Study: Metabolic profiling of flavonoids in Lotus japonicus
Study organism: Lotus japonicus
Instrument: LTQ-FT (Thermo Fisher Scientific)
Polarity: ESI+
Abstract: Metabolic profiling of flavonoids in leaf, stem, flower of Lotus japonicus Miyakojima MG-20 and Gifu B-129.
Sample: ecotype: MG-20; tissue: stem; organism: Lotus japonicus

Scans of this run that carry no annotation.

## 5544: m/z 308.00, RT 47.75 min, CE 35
174.94;14 176.83;5 177.00;4 179.98;5 201.88;39 203.03;4 207.96;10 209.00;14 215.96;5 222.80;4 237.91;7 243.91;99 244.92;24 245.95;3 265.81;75 266.64;6 266.84;6 274.08;3 279.88;100 280.96;12 293.05;3

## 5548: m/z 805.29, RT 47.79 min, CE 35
323.03;100 325.01;60 335.03;35 365.14;46 388.97;38 406.95;35 443.07;34 447.03;39 509.08;44 527.10;90 539.09;41 556.97;39 571.00;41 600.92;41 643.06;51 738.93;39 739.17;35 756.92;44 757.23;42 774.96;51 787.17;71 787.44;40

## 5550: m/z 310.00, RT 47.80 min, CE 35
174.87;4 176.94;9 179.96;5 201.91;16 202.92;5 203.87;20 208.03;5 209.01;11 209.96;7 211.01;5 239.95;6 243.96;27 244.95;23 245.96;70 246.90;17 266.85;8 267.83;66 268.89;8 280.90;14 281.86;100 282.91;12 292.06;6

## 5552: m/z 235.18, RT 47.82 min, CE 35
85.90;100 86.94;5

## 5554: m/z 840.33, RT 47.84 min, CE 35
310.96;24 323.04;33 325.06;14 340.90;13 365.01;12 367.19;10 447.08;18 464.79;10 465.03;12 527.04;19 539.10;9 541.00;13 582.98;11 600.82;10 601.07;11 721.05;9 756.91;13 757.15;17 774.94;28 776.08;10 804.86;100 805.85;27

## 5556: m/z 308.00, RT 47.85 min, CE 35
105.89;3 174.91;14 179.97;5 201.89;34 202.69;3 203.02;4 207.97;10 208.95;10 209.92;4 215.92;5 237.95;6 243.91;90 244.95;20 245.91;6 265.84;79 266.83;7 279.92;100 281.04;23 281.87;6

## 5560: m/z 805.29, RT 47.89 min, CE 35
311.09;55 323.05;100 345.00;44 365.08;39 401.02;32 407.14;39 419.05;33 447.14;38 509.06;42 522.96;31 527.10;98 539.10;65 557.02;39 564.96;37 583.00;44 601.01;52 631.19;35 643.15;49 655.00;33 757.10;66 774.98;74 787.12;45

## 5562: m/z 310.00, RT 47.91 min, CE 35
174.96;5 176.90;9 201.86;13 202.94;4 203.83;22 207.99;5 208.96;12 210.04;7 210.93;7 239.90;6 243.90;32 244.93;19 245.93;73 246.94;18 266.80;8 267.82;59 268.84;8 280.97;12 281.98;100 282.95;16

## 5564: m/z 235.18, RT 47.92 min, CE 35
85.92;100 86.93;5

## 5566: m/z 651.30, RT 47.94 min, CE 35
436.17;8 437.23;3 479.71;3 479.99;4 494.03;8 601.12;7 619.13;100 620.13;31 632.05;24 633.08;8

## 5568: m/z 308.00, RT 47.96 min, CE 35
174.98;11 177.03;4 179.92;3 201.84;37 202.82;3 203.01;4 207.93;7 208.11;8 208.99;15 222.84;3 237.84;5 243.92;98 244.91;29 245.96;5 265.83;61 266.83;10 267.76;4 279.96;100 280.93;14 281.91;4

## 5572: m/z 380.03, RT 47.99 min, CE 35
309.93;11 310.87;41 311.87;100 312.82;13

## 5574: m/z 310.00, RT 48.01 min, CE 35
174.92;4 176.95;9 179.95;4 201.74;10 201.93;9 202.83;4 203.86;19 208.03;9 209.02;10 210.04;3 210.94;4 239.82;3 244.00;30 245.00;21 245.96;66 246.94;15 266.86;9 267.83;58 268.85;7 280.93;10 281.91;100 282.91;11

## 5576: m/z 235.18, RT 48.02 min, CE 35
85.95;100 86.96;6

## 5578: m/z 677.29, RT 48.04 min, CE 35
233.15;4 297.01;3 299.10;5 356.14;5 388.09;24 389.04;6 414.10;7 548.14;100 549.09;23 659.17;3

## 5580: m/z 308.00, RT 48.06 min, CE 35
174.83;16 177.01;3 180.00;5 201.86;42 202.88;8 207.98;8 209.00;16 215.91;4 223.05;3 237.81;3 243.98;100 244.98;26 245.90;5 265.86;67 266.86;10 279.83;98 280.87;10 281.87;4

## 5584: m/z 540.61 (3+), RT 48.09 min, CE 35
404.59;4 481.91;4 482.11;4 491.22;26 491.72;7 497.66;6 498.01;4 509.42;16 509.64;14 509.84;13 510.12;9 521.19;4 525.45;8 525.75;6 582.45;4 679.83;8 680.14;8 736.25;100 736.72;94 737.23;33 737.63;8 737.84;6

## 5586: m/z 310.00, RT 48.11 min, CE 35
174.83;5 176.89;9 181.85;6 201.92;13 202.97;4 203.91;19 207.92;7 209.05;11 210.13;5 224.96;4 243.99;31 244.96;20 245.95;66 246.90;14 266.82;5 267.82;63 268.69;5 268.91;6 280.96;13 281.92;100 282.68;6 282.92;10

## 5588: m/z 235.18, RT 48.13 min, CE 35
85.92;100 86.92;5

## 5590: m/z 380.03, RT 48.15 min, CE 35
309.91;14 310.88;40 311.86;100 312.85;13

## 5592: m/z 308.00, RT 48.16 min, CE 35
174.91;15 176.90;3 179.86;4 201.92;34 202.84;4 203.00;4 207.99;8 208.97;12 222.97;3 237.90;4 243.99;100 245.01;33 265.90;59 266.91;9 279.91;100 280.88;8

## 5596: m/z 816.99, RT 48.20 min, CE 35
241.92;7 243.98;4 343.73;7 343.94;7 345.87;18 347.81;6 437.87;39 438.89;10 439.82;100 440.88;15 441.83;42 442.91;4 443.87;6 457.07;5 457.27;5 457.50;6 457.73;6 531.89;8 533.86;16 535.82;5 618.76;7 619.00;5

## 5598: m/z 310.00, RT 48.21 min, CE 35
174.91;8 176.87;11 180.00;7 201.73;9 201.96;15 202.92;6 203.91;18 207.94;9 208.99;13 209.99;7 239.88;5 243.97;25 245.03;21 246.01;80 246.99;18 266.89;9 267.88;80 268.95;7 280.92;14 281.90;100 282.83;11 291.15;4

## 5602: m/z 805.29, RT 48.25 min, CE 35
310.86;33 311.13;40 322.83;54 323.06;78 365.08;37 389.09;35 464.96;37 509.05;40 527.07;100 539.11;39 557.06;52 582.97;45 601.23;46 643.10;47 643.33;48 757.13;38 761.23;34 774.77;52 775.04;52 786.19;42 787.16;66 787.44;32

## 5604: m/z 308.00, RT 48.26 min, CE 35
174.96;12 176.85;4 179.96;5 201.91;32 202.90;5 207.95;9 208.96;11 237.73;4 237.90;4 243.96;77 245.00;27 265.82;61 266.90;8 279.92;100 280.94;8 290.98;5

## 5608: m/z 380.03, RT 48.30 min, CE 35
309.89;10 310.92;34 311.91;100 312.86;14

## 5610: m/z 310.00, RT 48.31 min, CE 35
174.96;5 176.90;10 201.86;11 202.87;7 203.92;26 204.94;4 207.98;4 208.90;8 209.94;7 210.82;4 217.95;4 243.99;26 245.01;20 246.00;66 246.96;20 266.87;6 267.90;57 268.96;6 280.98;13 281.90;100 282.88;12 291.06;15

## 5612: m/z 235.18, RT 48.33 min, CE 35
85.96;100 86.91;5

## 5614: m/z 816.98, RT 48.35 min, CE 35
241.94;7 243.95;6 343.92;11 345.86;17 347.86;7 437.88;45 438.98;8 439.89;100 440.88;16 441.83;43 442.72;4 443.76;6 457.29;4 457.59;7 459.55;5 531.86;7 533.91;13 534.92;4 535.72;6 535.94;6 618.92;4 771.02;6

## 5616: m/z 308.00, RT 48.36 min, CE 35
174.89;9 177.06;4 179.97;4 201.91;31 202.90;5 208.01;8 209.01;10 243.95;100 244.98;26 265.89;59 266.78;5 279.91;87 280.91;11 291.12;7

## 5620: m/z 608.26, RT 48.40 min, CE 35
195.00;12 236.08;9 365.20;14 368.06;10 388.94;4 397.18;97 398.14;6 406.95;4 434.04;3 436.07;12 448.18;100 449.14;10 577.14;16 578.06;3

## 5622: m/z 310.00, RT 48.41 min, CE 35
174.92;5 176.88;11 179.97;4 201.91;12 202.93;6 203.91;31 207.82;5 208.07;5 209.06;10 210.05;6 224.94;4 244.04;33 244.99;28 245.99;82 246.95;22 266.86;6 267.84;69 268.87;8 280.96;12 281.91;100 282.91;10 291.12;16

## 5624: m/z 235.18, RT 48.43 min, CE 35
85.96;100 86.96;5

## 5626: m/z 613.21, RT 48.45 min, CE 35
194.95;5 367.17;5 393.10;57 394.09;14 397.14;9 398.23;14 399.21;21 400.21;5 437.12;66 438.08;15 448.22;4 448.98;13 449.21;13 450.18;31 451.16;4 467.09;6 567.16;5 569.13;100 570.09;26 579.24;12 593.14;3 595.00;3

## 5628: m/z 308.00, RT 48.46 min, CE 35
174.94;9 179.93;6 201.84;28 202.83;4 207.97;11 208.99;13 215.97;3 237.86;4 243.90;100 244.92;24 265.83;60 266.79;8 279.91;85 280.93;14 291.08;4

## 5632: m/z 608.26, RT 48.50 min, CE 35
174.00;3 194.99;14 235.99;6 365.12;12 366.23;4 368.12;10 397.18;98 398.16;9 413.14;4 434.10;5 436.04;14 448.14;100 449.11;14 577.05;21 577.31;22 578.20;3 591.15;4

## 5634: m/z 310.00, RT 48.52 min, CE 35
174.86;5 176.80;10 201.91;12 202.98;4 203.95;25 207.96;5 208.98;8 209.88;4 210.08;4 211.03;4 243.98;31 244.99;20 245.99;70 246.91;16 265.91;4 266.74;6 266.94;6 267.83;63 268.80;10 280.89;11 281.89;100 282.88;12

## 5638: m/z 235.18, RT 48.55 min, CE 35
85.92;100 86.96;6

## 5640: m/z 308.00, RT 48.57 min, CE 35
174.91;12 179.82;4 180.01;4 201.86;26 202.91;3 208.00;7 208.99;11 237.86;6 243.90;79 245.00;22 265.87;63 266.86;7 279.92;100 280.96;12

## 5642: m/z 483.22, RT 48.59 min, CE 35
202.94;10 259.04;19 297.00;9 303.30;5 311.04;10 320.13;6 321.04;57 322.05;8 323.33;5 439.73;9 439.95;8 440.54;11 440.90;26 441.92;100 442.80;15 443.00;17 443.92;7 455.13;17 458.59;5 459.49;9 472.82;5 473.96;5

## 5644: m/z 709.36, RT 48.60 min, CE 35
248.99;8 284.59;10 285.02;37 424.62;13 424.87;16 497.08;9 500.03;15 514.88;8 529.17;38 530.16;12 532.65;21 532.97;33 547.09;100 547.97;10 548.25;12 553.57;8 669.69;9 690.05;12 690.40;8 690.78;17 691.05;20 691.26;20

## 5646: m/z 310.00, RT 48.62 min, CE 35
176.95;10 179.89;4 201.87;15 202.85;4 203.84;22 208.10;5 209.04;12 209.86;4 211.04;6 217.98;5 239.82;4 243.88;34 244.08;27 245.00;22 245.96;70 246.93;18 266.86;9 267.82;59 268.88;9 281.00;19 281.98;100 282.95;17

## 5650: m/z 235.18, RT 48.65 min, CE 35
85.95;100 86.97;5

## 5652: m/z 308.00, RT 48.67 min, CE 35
174.90;9 179.96;4 201.91;32 208.03;10 209.08;10 222.93;3 237.78;4 243.96;100 244.96;29 245.99;4 265.86;53 266.82;6 267.08;4 279.91;89 280.92;12

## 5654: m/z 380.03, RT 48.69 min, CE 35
309.88;10 310.87;42 311.85;100 312.83;15

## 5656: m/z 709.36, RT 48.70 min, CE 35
266.99;10 285.07;20 424.47;11 424.77;12 456.97;9 497.09;9 529.09;32 532.55;12 532.73;13 533.02;17 544.81;9 545.08;9 545.97;14 547.13;100 548.14;27 627.15;10 627.73;9 634.86;12 635.42;18 635.91;10 690.85;13 691.27;14

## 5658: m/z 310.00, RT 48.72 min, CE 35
174.91;5 176.91;8 201.90;17 202.95;5 203.88;28 208.00;5 209.04;10 210.08;6 217.90;4 224.91;4 239.92;4 244.01;36 245.00;18 245.96;68 246.94;24 266.95;9 267.90;70 268.86;7 279.98;3 280.96;14 281.90;100 282.88;11

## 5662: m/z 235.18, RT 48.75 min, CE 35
85.92;100 86.97;6

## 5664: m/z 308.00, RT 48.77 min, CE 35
174.95;12 180.01;4 201.92;33 207.99;5 209.01;9 216.00;4 222.85;3 244.01;85 245.00;25 265.87;55 266.93;8 279.92;100 280.94;12

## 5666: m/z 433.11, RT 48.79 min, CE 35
287.00;100 288.00;15

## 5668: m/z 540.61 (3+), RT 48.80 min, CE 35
455.99;3 491.18;26 491.79;7 497.71;6 509.56;15 509.94;7 510.27;3 525.52;7 525.85;6 582.51;5 626.23;4 679.78;4 680.17;6 736.31;100 736.73;85 737.26;35

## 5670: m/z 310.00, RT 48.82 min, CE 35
174.83;4 176.92;11 201.91;16 202.91;7 203.86;24 205.00;4 207.90;7 208.74;7 208.96;9 209.92;4 210.09;5 239.96;6 243.96;36 244.93;26 245.93;78 246.88;19 266.90;7 267.82;62 268.84;10 280.90;9 281.90;100 282.91;11

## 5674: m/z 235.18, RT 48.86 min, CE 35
85.96;100 86.96;5

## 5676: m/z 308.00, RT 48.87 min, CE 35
174.95;12 176.91;5 179.95;7 201.89;32 202.87;3 208.00;12 208.99;13 237.92;5 243.91;100 244.94;33 246.01;4 265.84;71 266.73;8 266.90;8 279.93;99 280.92;11 281.99;3

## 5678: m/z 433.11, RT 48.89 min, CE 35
287.01;100 287.99;14

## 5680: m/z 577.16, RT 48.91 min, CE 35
415.05;100 416.06;16

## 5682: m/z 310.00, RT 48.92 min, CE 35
174.92;6 176.81;9 179.95;5 201.83;14 202.93;5 203.87;17 208.00;6 208.97;11 209.99;4 210.85;5 243.94;25 244.90;19 245.95;70 246.96;17 266.64;4 266.90;5 267.84;54 268.83;5 280.91;13 281.91;100 282.81;13

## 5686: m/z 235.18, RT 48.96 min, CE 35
85.96;100 86.94;7

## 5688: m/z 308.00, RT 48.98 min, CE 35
174.91;12 177.06;3 201.91;34 202.90;4 208.03;7 209.01;10 215.90;3 223.00;4 243.99;83 244.97;28 265.90;62 266.87;9 279.91;100 280.91;13

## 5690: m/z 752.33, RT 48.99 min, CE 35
275.23;18 293.09;26 310.96;88 468.98;13 479.22;9 505.03;21 522.92;25 540.23;13 540.78;68 558.78;100 589.17;8 681.12;9 698.86;19 699.21;17 707.23;14 715.26;9 716.68;51 716.97;57 732.18;7 733.04;10 734.37;47 734.73;65

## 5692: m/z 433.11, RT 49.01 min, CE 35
287.01;100 288.00;15

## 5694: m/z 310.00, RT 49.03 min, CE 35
176.87;13 201.83;10 202.83;4 203.94;30 207.94;5 209.00;9 209.90;5 210.88;4 217.92;5 239.91;5 243.97;35 245.03;24 246.00;88 246.99;18 265.89;4 266.84;9 267.91;67 268.90;9 279.92;4 280.84;14 281.88;100 282.89;12

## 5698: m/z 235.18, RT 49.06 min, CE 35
85.95;100 86.96;7
